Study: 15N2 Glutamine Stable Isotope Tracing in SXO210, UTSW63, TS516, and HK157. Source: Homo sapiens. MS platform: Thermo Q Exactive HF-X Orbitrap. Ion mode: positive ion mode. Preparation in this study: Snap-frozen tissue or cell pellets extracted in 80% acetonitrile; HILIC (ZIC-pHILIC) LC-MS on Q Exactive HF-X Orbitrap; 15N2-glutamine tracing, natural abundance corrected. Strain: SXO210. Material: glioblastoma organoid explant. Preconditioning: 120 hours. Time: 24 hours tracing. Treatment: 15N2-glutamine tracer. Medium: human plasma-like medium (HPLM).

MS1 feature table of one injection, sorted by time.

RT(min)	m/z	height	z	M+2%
10.26	144.102	4.3e4	-	-
10.26	101.059	4.2e4	-	-
10.26	142.086	3.6e4	-	-
10.28	304.898	6.3e4	-	-
10.28	546.397	6.0e4	-	-
10.28	403.182	5.8e4	-	-
10.28	382.876	4.8e4	-	-
10.28	238.128	3.7e4	-	-
10.30	307.082	3.8e4	-	-
10.34	304.299	8.3e4	-	-
10.34	118.063	3.5e4	-	-
10.36	181.028	5.5e5	1	-
10.36	375.936	4.7e4	-	-
10.36	187.107	4.2e4	-	-
10.36	374.902	4.2e4	-	-
10.36	155.154	4.1e4	-	-
10.36	590.423	4.1e4	-	-
10.36	115.094	4.0e4	-	-
10.36	151.096	3.9e4	-	-
10.36	112.895	3.4e4	-	-
10.36	159.076	3.3e4	-	-
10.36	452.879	3.3e4	-	-
10.38	128.953	3.5e5	-	-
10.38	160.901	1.8e5	-	-
10.38	465.142	7.2e4	-	-
10.38	224.062	3.9e4	-	-
10.40	76.039	8.9e5	-	-
10.40	103.086	3.5e4	-	-
10.40	180.903	3.5e4	-	-
10.40	162.034	3.4e4	-	-
10.40	250.037	3.2e4	-	-
10.42	74.096	1.1e6	-	-
10.44	212.100	1.2e5	-	-
10.44	220.924	3.5e4	-	-
10.44	127.086	3.3e4	-	-
10.44	83.062	3.2e4	-	-
10.48	240.094	4.0e4	-	-
10.50	403.182	5.1e4	-	-
10.50	184.919	4.0e4	-	-
10.54	122.078	8.9e4	-	-
10.54	245.112	3.9e4	-	-
10.56	104.070	1.2e6	-	-
10.56	94.065	6.2e4	-	-
10.57	124.087	3.9e5	-	-
10.57	203.149	1.4e5	-	-
10.57	122.106	7.5e4	-	-
10.57	122.087	5.9e4	-	-
10.57	162.076	3.9e4	-	-
10.59	196.868	1.0e5	-	-
10.59	225.212	5.7e4	-	-
10.59	137.045	3.6e4	-	-
10.59	148.060	3.4e4	-	-
10.61	414.783	7.2e4	-	-
10.61	177.086	6.2e4	-	-
10.61	300.842	5.8e4	-	-
10.61	429.011	3.8e4	-	-
10.61	257.931	3.6e4	-	-
10.61	309.093	3.5e4	-	-
10.63	263.086	4.8e5	1	-
10.63	160.060	4.6e5	-	-
10.63	158.912	3.6e5	-	-
10.63	278.861	2.7e5	-	-
10.63	164.920	1.8e5	-	-
10.63	398.808	1.1e5	-	-
10.63	294.834	9.9e4	-	-
10.63	310.200	8.5e4	-	-
10.63	183.964	7.8e4	-	-
10.63	382.835	6.4e4	-	-
10.63	114.055	6.4e4	-	-
10.63	297.158	4.7e4	-	-
10.63	73.273	4.1e4	-	-
10.63	156.980	3.6e4	-	-
10.63	138.067	3.2e4	-	-
10.65	106.086	9.5e5	-	-
10.65	76.039	8.8e5	-	-
10.65	132.076	3.6e5	-	-
10.65	132.065	2.3e5	-	-
10.65	180.894	2.0e5	-	-
10.65	262.887	1.8e5	-	-
10.65	130.049	1.2e5	-	-
10.65	174.886	1.1e5	-	-
10.65	235.091	1.0e5	-	-
10.65	147.076	9.5e4	-	-
10.65	217.081	3.9e4	-	-
10.65	284.220	3.7e4	-	-
10.65	236.889	3.4e4	-	-
10.65	420.317	3.3e4	-	-
10.65	129.102	3.3e4	-	-
10.67	142.938	4.2e5	-	-
10.67	386.151	5.1e4	-	-
10.67	115.086	4.2e4	-	-
10.67	118.110	4.2e4	-	-
10.67	165.065	3.7e4	-	-
10.67	220.915	3.7e4	-	-
10.67	126.066	3.4e4	-	-
10.67	300.200	3.3e4	-	-
10.69	331.052	1.5e5	-	-
10.69	212.099	1.4e5	-	-
10.69	225.210	9.9e4	-	-
10.69	193.001	6.8e4	-	-
10.69	228.089	4.1e4	-	-
10.69	200.127	3.3e4	-	-
10.71	212.100	9.4e4	-	-
10.71	180.086	6.2e4	-	-
10.71	285.068	4.2e4	-	-
10.75	459.349	3.9e4	-	-
10.77	74.096	8.7e5	-	-
10.77	132.076	3.3e5	-	-
10.77	199.998	4.3e4	-	-
10.77	137.041	3.3e4	-	-
10.79	122.056	5.8e4	-	-
10.79	448.115	5.3e4	-	-
10.79	137.074	5.1e4	-	-
10.79	250.037	3.8e4	-	-
10.79	244.932	3.4e4	-	-
10.81	98.060	3.9e4	-	-
10.81	398.849	3.3e4	-	-
10.81	136.112	3.1e4	-	-
10.83	144.927	2.8e5	-	-
10.83	98.071	1.1e5	-	-
10.83	122.078	8.8e4	-	-
10.83	212.038	4.2e4	-	-
10.83	304.298	3.3e4	-	-
10.85	106.086	1.1e6	-	-
10.85	76.039	7.9e5	-	-
10.85	162.112	5.6e4	-	-
10.85	164.929	3.5e4	-	-
10.87	118.122	9.3e5	-	-
10.87	212.089	6.8e4	-	-
10.87	112.895	3.2e4	-	-
10.89	124.087	3.9e5	-	-
10.89	158.922	5.2e4	-	-
10.89	232.979	4.2e4	-	-
10.90	195.122	5.8e4	-	-
10.90	375.007	3.3e4	-	-
10.90	235.912	3.1e4	-	-
10.98	144.927	3.2e5	-	-
10.98	226.971	1.3e5	-	-
11.00	248.953	6.0e4	-	-
11.00	304.898	3.5e4	-	-
11.02	124.087	2.9e5	1	-
11.06	225.209	7.9e4	-	-
11.06	228.089	3.5e4	-	-
11.08	156.076	7.2e5	-	-
11.08	189.159	1.2e5	-	-
11.08	212.100	1.1e5	-	-
11.08	138.054	3.2e4	-	-
11.10	74.096	1.2e6	-	-
11.10	118.122	9.4e5	-	-
11.10	90.091	9.2e5	1	-
11.10	149.023	4.8e5	-	-
11.10	124.087	3.2e5	-	-
11.10	80.948	5.4e4	-	-
11.10	212.037	5.3e4	-	-
11.10	140.003	3.5e4	-	-
11.12	171.112	7.3e5	-	-
11.12	212.098	1.1e5	-	-
11.12	122.084	1.1e5	-	-
11.18	118.064	4.2e4	-	-
11.20	98.071	1.4e5	-	-
11.22	400.885	3.4e4	-	-
11.22	214.983	3.1e4	-	-
11.24	180.903	4.0e4	-	-
11.24	142.086	3.9e4	-	-
11.24	189.073	3.5e4	-	-
11.25	122.079	1.0e5	-	-
11.27	124.087	3.8e5	-	-
11.27	195.122	4.7e4	-	-
11.29	104.070	1.1e6	-	-
11.29	116.070	4.4e5	-	-
11.29	115.086	7.1e4	-	-
11.31	133.097	3.8e5	-	-
11.31	403.181	4.8e4	-	-
11.33	76.039	6.3e5	-	-
11.33	178.035	3.7e4	-	-
11.35	170.096	4.0e4	-	-
11.37	190.049	4.8e4	-	-
11.37	333.167	4.6e4	-	-
11.39	315.078	5.6e4	-	-
11.39	212.038	4.8e4	-	-
11.39	100.039	3.1e4	-	-
11.41	76.039	5.9e5	-	-
11.41	149.023	4.4e5	-	-
11.41	212.152	4.5e4	-	-
11.41	209.012	3.2e4	-	-
11.43	162.112	7.5e4	-	-
11.43	142.948	7.3e4	-	-
11.43	130.049	6.9e4	-	-
11.43	313.174	5.7e4	-	-
11.43	421.171	5.4e4	-	-
11.43	228.089	4.9e4	-	-
11.43	194.084	4.6e4	-	-
11.43	147.076	4.5e4	-	-
11.43	239.105	4.0e4	-	-
11.43	166.086	3.8e4	-	-
11.43	155.154	3.8e4	-	-
11.43	347.333	3.8e4	-	-
11.43	140.002	3.7e4	-	-
11.45	181.028	5.5e5	1	-
11.45	104.107	2.3e5	-	-
